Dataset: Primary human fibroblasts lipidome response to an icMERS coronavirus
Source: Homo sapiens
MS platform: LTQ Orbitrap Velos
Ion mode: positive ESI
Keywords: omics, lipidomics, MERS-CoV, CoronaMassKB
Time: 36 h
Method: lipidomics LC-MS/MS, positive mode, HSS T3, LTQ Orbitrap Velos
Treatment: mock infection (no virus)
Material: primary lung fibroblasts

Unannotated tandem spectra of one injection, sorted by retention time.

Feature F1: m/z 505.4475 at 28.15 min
mz,intensity
393.380,100
281.207,30
487.578,10
488.465,9
351.345,5
394.450,5
445.483,3
239.221,2
447.434,2

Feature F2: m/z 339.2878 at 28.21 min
mz,intensity
339.291,100
321.354,60
123.161,9
209.193,8
177.222,8
247.265,7
95.091,7
111.090,6
162.992,6
237.298,5
227.269,4
126.059,4
255.276,4
304.375,4
283.271,4
137.076,4
165.166,4
172.973,3
191.093,3
251.264,3
285.330,3
269.230,3
199.193,3
233.146,3
109.104,3
195.077,2
97.124,2
277.108,2
193.186,2
253.235,2
83.084,2
84.024,2
309.244,2
198.193,2
207.223,2
129.044,2

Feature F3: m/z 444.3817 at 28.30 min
mz,intensity
311.294,100
427.340,83
359.254,42
355.251,24
220.053,20
316.376,20
312.976,19
131.051,19

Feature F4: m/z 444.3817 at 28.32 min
mz,intensity
427.376,100
426.515,65
359.184,56
311.311,45
386.402,38
429.212,32
388.302,18
223.195,15
355.427,14
385.162,14
381.253,13
362.341,13
414.240,12
399.020,11
403.288,11
300.301,10
224.204,9
356.301,8
382.407,8
417.457,8
318.215,8
391.430,8
401.378,8
384.239,7
290.303,7
136.957,7
327.241,7
408.944,7
365.347,7
309.345,7
324.398,7
255.098,6
109.037,6
245.116,6
150.120,6
124.883,5

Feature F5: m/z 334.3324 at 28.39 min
mz,intensity
299.316,100
210.180,57
316.384,57
151.122,46
264.255,42
224.265,37
179.183,35
203.190,30
149.139,27
289.283,25
311.379,25
233.250,24
238.303,23
123.083,23
222.230,22
276.248,22
254.321,21
318.352,19
165.054,19
273.312,19
221.148,17
246.179,17
137.049,17
266.276,16
290.270,15
81.082,15
235.196,15
298.092,14
127.050,13
83.090,10
260.307,9
193.162,9
166.081,8
209.171,8
249.234,8
315.297,8

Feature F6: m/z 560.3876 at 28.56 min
mz,intensity
543.442,100
542.666,49
497.258,49
455.527,41
498.452,38
501.511,36
525.345,32
526.764,30
500.412,29
515.436,28
475.195,26
502.395,24
448.487,23
466.410,19
390.394,19
516.345,18
429.337,16
434.429,15
513.523,14
485.502,14
385.203,13
459.375,13
383.348,12
528.601,11
389.350,11
287.246,11
486.416,11
523.639,11
473.356,11
484.428,11
457.551,10
391.341,10
417.205,10
422.048,10
504.178,9
460.257,9

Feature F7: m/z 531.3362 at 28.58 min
mz,intensity
475.420,100
513.383,77
471.355,50
361.422,43
446.439,36
514.392,36
473.267,36
468.541,30
397.317,25
413.417,21
443.443,20
453.516,19
474.250,16
447.311,16
487.512,15
317.806,14
265.115,14
486.829,13
444.352,13
241.297,12
152.936,12
509.779,11
191.118,11
325.201,10
439.037,10
449.186,10
270.293,10
429.370,9
488.190,9
179.092,8
203.227,8
522.492,8
411.430,8
385.110,8
415.822,7
455.361,7

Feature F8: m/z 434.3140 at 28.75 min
mz,intensity
416.365,100
417.329,88
385.199,75
322.943,74
393.264,54
374.197,48
321.049,40
375.347,31
237.145,22
376.284,21
349.251,20
399.397,19
350.355,15
425.942,13
300.254,11
391.879,11
384.336,10
243.139,10
323.881,10
363.364,10
291.689,9
212.922,9
394.160,9
138.109,9
377.259,8
390.358,8
122.985,7
398.432,7
194.017,7
261.192,7
265.123,7
244.188,6
124.872,6
357.421,6
163.194,6
247.311,6

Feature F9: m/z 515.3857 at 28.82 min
mz,intensity
497.224,100
498.358,87
455.352,62
459.142,46
427.447,35
457.234,31
480.430,27
253.150,26
433.246,25
377.440,24
470.392,24
483.424,23
506.198,22
443.872,22
473.343,22
434.214,20
430.162,20
431.306,16
479.464,16
472.396,15
403.494,15
357.194,14
456.133,13
412.490,13
506.989,11
383.303,11
340.238,11
441.330,10
452.805,10
301.278,10
351.291,10
189.103,10
425.808,10
449.408,10
319.307,10
391.292,9

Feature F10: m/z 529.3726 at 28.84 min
mz,intensity
520.596,100
511.518,91
521.594,58
471.427,44
486.372,24
512.480,17
445.281,17
443.396,16
391.422,15
484.503,15
469.470,14
335.319,12
473.469,12
517.824,12
485.344,11
468.689,10
421.519,10
466.525,9
217.018,8
483.309,8
163.081,8
347.376,8
493.404,8
418.471,8
425.299,7
474.431,7
141.117,7
428.110,7
430.286,7
513.437,7
405.351,7
475.406,6
427.343,6
361.196,6
280.129,6
444.052,6

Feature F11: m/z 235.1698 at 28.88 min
mz,intensity
118.122,100
217.192,47
179.114,13
137.134,12
153.021,11
151.026,11
135.123,7
165.099,7
189.232,7
138.947,6
128.830,5
143.034,4
94.959,4
123.136,4
121.102,3
175.036,3
219.200,3
193.209,3
173.208,3
109.134,3
119.119,2
176.994,2
83.057,2
145.992,2

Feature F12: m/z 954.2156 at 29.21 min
mz,intensity
580.162,100
598.245,58
340.046,13
834.518,11
937.152,10
868.796,9
552.133,9
935.650,6
896.851,6
931.929,5
872.372,5
867.542,5
612.416,4
878.614,4
581.405,3
839.003,3
842.739,3
312.197,3
833.675,3
796.562,3
768.638,3
918.636,3
812.360,3
634.511,3
909.465,3
919.565,2
927.726,2
870.291,2
850.998,2
756.802,2
342.341,2
811.458,2

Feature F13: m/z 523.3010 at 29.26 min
mz,intensity
401.221,100
325.176,46
116.975,15
221.075,13
309.147,12
193.025,11
505.362,7
297.221,3
445.279,3
323.251,2

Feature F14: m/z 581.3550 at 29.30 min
mz,intensity
563.666,100
525.353,89
563.002,58
564.614,51
521.342,31
536.877,26
523.566,24
505.701,19
227.227,19
230.986,17
228.264,17
443.684,17
507.479,16
450.776,16
518.541,16
497.208,14
479.288,10
520.641,10
323.292,10
545.793,10
267.136,10
432.077,9
526.224,9
431.379,9
239.040,9
442.307,9
226.276,9
252.272,8
393.036,8
546.500,8
381.222,8
465.184,8
363.229,8
283.184,8
146.990,8
256.129,8

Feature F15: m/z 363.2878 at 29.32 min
mz,intensity
195.066,100
345.328,98
247.167,86
149.025,49
305.238,49
327.337,22
133.019,19
319.303,19
265.200,16
346.158,15
113.048,14
179.134,14
327.959,14
321.302,14
271.196,14
235.233,14
89.125,12
277.176,10
191.032,10
253.267,10
215.236,9
307.300,9
177.088,9
305.956,9
209.138,8
281.262,8
219.257,8
317.999,8
291.168,7
153.148,7
171.090,7
205.180,7
267.126,7
195.919,6
248.306,6
289.197,6

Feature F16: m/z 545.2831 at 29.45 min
mz,intensity
527.583,100
485.300,55
526.667,46
499.434,34
487.464,28
509.294,25
528.506,22
498.490,21
502.122,19
414.438,16
461.048,16
510.438,13
425.391,12
405.267,12
497.367,11
500.954,11
299.304,11
520.206,11
459.211,11
482.245,10
463.218,10
253.221,10
264.961,9
369.354,9
333.168,9
440.525,9
486.570,9
489.271,8
399.780,8
519.346,7
203.885,7
271.264,7
447.435,7
396.272,7
460.159,6
469.687,6

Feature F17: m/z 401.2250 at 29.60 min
mz,intensity
401.225,100
345.162,28
346.165,23
312.299,10
311.295,6
283.264,5
313.302,3
289.101,2
290.104,1
361.960,1

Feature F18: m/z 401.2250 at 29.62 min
mz,intensity
346.189,100
345.182,84
312.317,82
384.352,29
385.296,25
283.298,23
347.226,13
313.386,11
383.670,11
371.953,8
393.766,6
167.103,5
357.340,5
343.074,4
284.869,4
356.389,4
329.344,4
359.183,3
286.027,3
175.119,3
194.076,3
374.250,3
261.107,3
276.300,3
192.977,3
365.437,3
88.987,3
137.090,3
307.295,3
367.303,2
116.964,2
342.100,2
159.059,2
178.047,2
220.164,2
233.195,2

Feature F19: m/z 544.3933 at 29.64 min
mz,intensity
526.444,100
457.354,48
527.492,47
509.526,34
430.348,27
486.550,24
470.531,20
496.653,18
471.299,17
484.452,15
535.935,15
499.468,14
485.329,14
412.190,13
488.548,13
501.994,12
519.341,9
441.419,9
417.360,9
459.218,9
510.753,9
463.464,8
516.031,8
321.372,8
201.115,8
280.246,7
237.092,7
500.175,7
399.396,7
425.429,6
257.173,6
395.260,6
528.802,6
497.317,5
297.185,5
375.181,5

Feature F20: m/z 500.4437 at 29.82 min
mz,intensity
483.409,100
482.410,48
415.294,44
440.520,22
300.316,21
399.695,19
465.389,18
457.702,17
442.678,15
484.249,14
111.046,14
443.816,13
268.225,13
416.392,12
393.266,12
361.924,11
419.327,10
329.236,9
476.465,9
472.419,9
321.162,9
492.207,8
455.464,8
445.355,8
245.108,7
363.352,7
116.988,7
199.083,6
470.573,6
471.498,6
389.262,6
269.141,6
426.424,6
223.183,6
372.337,6
171.089,5

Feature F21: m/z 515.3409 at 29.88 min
mz,intensity
459.315,100
497.472,76
498.520,27
329.213,21
441.387,19
455.358,13
457.357,9
427.477,9
371.395,9
327.313,8
415.274,7
469.527,6
343.399,6
496.478,5
471.423,5
430.365,5
479.447,5
385.330,4
440.286,4
339.209,4
412.245,4
400.297,4
389.423,4
443.355,4
281.270,3
506.514,3
413.210,3
397.431,3
191.143,3
345.171,3
402.464,3
508.577,3
448.347,3
418.427,2
452.013,2
476.557,2

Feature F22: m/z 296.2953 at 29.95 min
mz,intensity
278.305,100
111.032,79
254.257,46
236.194,44
279.253,38
125.157,34
181.159,30
170.220,30
233.151,26
184.118,24
85.087,20
139.151,19
253.162,17
199.226,17
81.053,15
191.028,15
121.861,14
83.097,14
251.243,12
245.777,12
84.024,11
114.110,9
155.108,9
72.074,8
195.158,8
202.258,8
108.998,8
153.838,8
208.187,7
137.092,7
205.212,6
138.124,6
152.951,6
261.289,5
124.167,5
255.190,5

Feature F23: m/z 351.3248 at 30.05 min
mz,intensity
333.326,100
315.317,30
235.215,18
293.348,13
109.117,12
275.291,11
225.264,11
335.134,10
151.194,9
137.140,9
221.211,9
253.178,8
249.162,8
191.207,8
291.259,8
273.283,7
155.082,7
281.299,7
125.041,7
239.077,7
207.073,7
189.210,6
295.282,6
123.044,5
95.055,5
97.123,5
165.210,4
203.199,4
136.002,4
219.226,4
323.265,4
241.233,4
139.034,4
267.141,3
140.983,3
289.230,3

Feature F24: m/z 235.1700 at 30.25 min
mz,intensity
118.135,100
217.186,37
179.092,16
177.168,13
193.141,10
167.103,10
135.107,10
109.052,9
165.140,6
121.137,4
207.126,3
199.156,3

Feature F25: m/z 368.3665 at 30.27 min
mz,intensity
350.406,100
326.402,23
351.355,16
281.229,11
324.897,9
312.307,5
341.408,5
215.106,5
298.326,5
323.155,4
313.289,4
98.130,4
123.078,4
252.231,4
95.085,3
125.095,3
199.248,3
107.114,3
200.012,3
152.084,3
287.274,3
198.092,3
116.969,3
348.807,3
306.293,2
299.189,2
179.172,2
132.172,2
336.726,2
230.212,2
106.070,2
250.168,2
327.125,2

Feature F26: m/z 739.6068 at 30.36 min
mz,intensity
399.316,100
665.544,85
721.669,85
703.302,32
681.860,31
436.809,28
679.560,27
429.300,25
680.614,21
497.353,20
381.356,19
527.593,19
487.305,14
654.373,14
403.192,14
667.430,14
449.931,13
618.809,12
628.610,11
311.270,10
471.461,10
647.596,10
727.517,10
363.333,9
560.351,9
657.600,8
451.443,8
722.614,8
335.375,7
564.504,7
514.481,7
569.261,7
473.369,7
709.462,7
651.539,7
607.710,7

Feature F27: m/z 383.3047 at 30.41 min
mz,intensity
365.401,100
327.015,21
366.381,18
340.805,14
169.121,9
243.213,8
295.293,8
325.684,7
196.134,6
109.103,6
257.257,6
127.047,6
151.033,6
249.246,6
197.196,6
211.221,6
321.375,5
309.260,5
247.285,5
123.163,5
213.149,5
328.156,4
179.133,4
111.125,4
346.105,4
270.312,4
267.180,4
253.317,4
339.352,3
155.156,3
298.205,3
125.073,3
348.854,3
280.273,3
363.015,3
163.126,3

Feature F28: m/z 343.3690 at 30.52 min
mz,intensity
311.319,100
287.288,77
269.230,58
325.344,37
293.244,29
111.126,19
298.360,16
240.224,13
96.105,13
82.015,12
255.298,11
267.233,10
201.190,10
95.108,10
195.126,10
268.235,10
123.046,9
209.131,9
243.117,9
167.042,9
326.360,9
124.085,9
85.089,9
137.122,8
109.125,8
283.266,8
110.092,7
233.179,7
193.173,6
259.172,6
301.299,6
261.245,6
297.306,5
83.984,5
221.207,5
203.236,5

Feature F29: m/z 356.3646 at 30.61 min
mz,intensity
338.344,100
282.319,33
295.299,32
296.332,26
286.012,22
241.225,15
332.014,15
116.046,14
350.385,14
306.298,14
269.294,12

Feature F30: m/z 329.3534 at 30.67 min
mz,intensity
252.973,100
284.240,86
250.983,37
311.340,26
268.258,18
312.288,18
273.196,14
269.107,14
285.135,12
267.256,10
301.319,8
283.263,8
165.107,7
167.194,7
272.337,7
297.194,7
181.111,7
281.113,6
203.217,5
219.215,5
208.944,5
163.140,5
315.335,5
175.040,5
235.103,5
135.042,5
111.100,4
217.068,4
271.141,4
256.098,4
197.051,4
201.024,4
82.942,3
95.044,3
220.133,3
239.179,3

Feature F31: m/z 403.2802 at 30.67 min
mz,intensity
329.243,100
137.019,23
403.280,12

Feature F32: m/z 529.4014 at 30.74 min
mz,intensity
511.434,100
494.479,51
499.351,44
512.549,42
521.366,35
471.517,29
484.784,28
473.396,25
353.347,22
455.403,22
469.346,21
444.370,21
487.442,21
412.111,17
436.935,16
267.242,15
501.428,13
456.394,12
472.284,12
215.248,11
466.566,11
363.940,11
403.445,11
386.265,10
297.194,10
307.002,10
504.248,9
486.361,9
424.394,9
399.369,9
431.387,9
432.674,8
492.586,8
447.435,8
495.449,8
402.264,7

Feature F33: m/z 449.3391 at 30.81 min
mz,intensity
431.423,100
393.393,55
389.383,22
391.444,17
375.293,8
111.077,8
413.481,7
432.159,6
433.395,6
404.367,6
239.184,5
337.273,5
299.239,5
406.346,5
263.146,4
405.343,4
345.092,4
281.251,4
149.089,3
392.318,3
193.216,3
348.806,3
373.460,3
231.219,3
347.390,3
137.112,3
336.403,3
430.406,3
138.990,3
163.180,2
227.812,2
149.986,2
285.203,2
262.110,2
125.103,2
225.122,2

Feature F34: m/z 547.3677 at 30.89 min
mz,intensity
529.375,100
530.453,40
489.227,19
487.410,14
361.364,14
417.255,12
427.396,11
459.502,11
488.381,9
428.499,7
503.277,7
512.402,7
303.158,6
461.868,6
490.012,6
501.370,6
433.453,6
227.060,5
509.566,5
465.782,5
128.874,5
471.501,5
387.057,4
491.317,4
538.437,4
522.083,4
485.514,4
532.641,4
375.682,4
321.256,4
379.429,4
430.857,4
359.103,3
268.880,3
323.351,3
445.252,3

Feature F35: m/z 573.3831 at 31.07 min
mz,intensity
555.460,100
513.409,63
515.476,39
538.499,36
556.372,29
483.548,27
447.491,26
497.478,26
438.244,25
496.768,25
531.575,20
419.336,19
435.458,19
564.135,19
517.439,19
221.169,18
305.327,18
529.917,18
528.705,17
491.941,16
331.128,15
488.399,14
554.705,14
309.212,14
387.441,13
527.737,13
311.024,13
197.077,12
279.250,12
467.868,11
427.751,11
461.416,11
303.028,11
509.686,10
541.542,10
537.633,10

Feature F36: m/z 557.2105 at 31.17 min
mz,intensity
540.101,100
340.031,14
183.099,11
538.894,5
537.885,2

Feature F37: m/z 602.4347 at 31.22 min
mz,intensity
515.452,100
584.558,93
585.636,57
539.317,26
557.394,23
567.008,20
590.891,18
587.841,18
526.627,18
541.658,17
593.421,17
544.493,15
545.376,15
583.904,13
529.882,11
540.332,11
542.631,11
334.275,11
517.080,10
501.583,10
543.596,10
497.001,10
314.299,9
189.969,9
559.408,8
387.982,7
506.079,7
575.958,7
491.571,7
245.026,7
420.117,6
555.733,6
558.455,6
487.518,6
525.609,6
445.347,5

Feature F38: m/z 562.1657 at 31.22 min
mz,intensity
361.286,100
461.273,35
460.269,32
404.208,29
517.337,19
362.289,19
405.210,19
516.334,14
403.204,11
562.165,10
270.244,8
459.266,7
379.303,5
168.881,4
155.871,4
196.862,4
134.110,4
377.457,3
113.017,3

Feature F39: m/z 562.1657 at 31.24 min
mz,intensity
517.509,100
516.438,64
361.356,36
362.354,8
544.539,8
543.583,8
515.593,6
545.531,4
501.681,3
502.536,2

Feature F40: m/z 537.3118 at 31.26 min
mz,intensity
520.207,100
519.439,67
504.215,32
479.353,16
477.424,14
281.991,13
501.408,9
280.983,9
452.902,8
463.407,8
528.409,7
339.235,7
529.544,6
415.262,6
455.340,6
239.170,6
337.290,5
296.059,5
507.090,5
481.370,4
491.507,4
157.137,4
392.098,4
309.086,4
417.298,4
354.336,3
526.462,3
283.141,3
409.384,3
432.190,3
461.314,3
195.183,3
223.101,3
505.356,3
299.101,3
149.146,3
